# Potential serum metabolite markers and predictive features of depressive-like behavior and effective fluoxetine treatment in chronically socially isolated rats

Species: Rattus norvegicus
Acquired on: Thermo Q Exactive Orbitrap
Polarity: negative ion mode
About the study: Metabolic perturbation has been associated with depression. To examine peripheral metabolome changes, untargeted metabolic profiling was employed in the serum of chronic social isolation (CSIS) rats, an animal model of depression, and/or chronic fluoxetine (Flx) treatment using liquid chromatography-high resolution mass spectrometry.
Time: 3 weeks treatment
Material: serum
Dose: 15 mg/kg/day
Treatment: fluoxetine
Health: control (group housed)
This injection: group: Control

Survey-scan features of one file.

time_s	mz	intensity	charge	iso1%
1421	160.8398	8.0e3	-	-
1421	394.8903	7.6e3	-	-
1425	77.0154	1.3e4	-	-
1425	86.0253	7.8e3	-	-
1428	201.0387	9.9e4	-	-
1431	128.9343	2.7e5	-	-
1435	164.0363	7.3e3	-	-
1435	166.0518	7.1e3	-	-
1438	86.0002	1.3e5	-	-
1438	76.0123	1.0e4	-	-
1441	188.0572	1.4e4	-	-
1441	182.8604	1.1e4	-	-
1441	175.8290	8.0e3	-	-
1441	130.9589	6.8e3	-	-
1445	89.0161	4.6e4	-	-
1445	171.1036	1.6e4	-	-
1445	159.1036	1.3e4	-	-
1445	110.9443	1.0e4	-	-
1445	251.0772	8.7e3	-	-
1445	118.0605	7.6e3	-	-
1445	330.9960	7.3e3	-	-
1448	132.8692	3.3e5	-	-
1448	89.0472	6.5e4	-	-
1448	224.8887	5.9e4	-	-
1448	176.8270	4.2e4	-	-
1448	198.9232	3.7e4	-	-
1448	193.8400	3.2e4	-	-
1448	180.8629	3.2e4	-	-
1448	178.8659	2.6e4	-	-
1448	154.9340	2.2e4	-	-
1448	145.0881	1.5e4	-	-
1448	156.9307	1.5e4	-	-
1448	228.8841	1.4e4	-	-
1448	138.8705	9.2e3	-	-
1451	168.8372	4.0e5	-	-
1451	91.0293	2.3e5	-	-
1451	174.8297	1.2e5	-	-
1451	186.9153	5.6e4	-	-
1451	188.9123	4.8e4	-	-
1451	145.0518	4.8e4	-	-
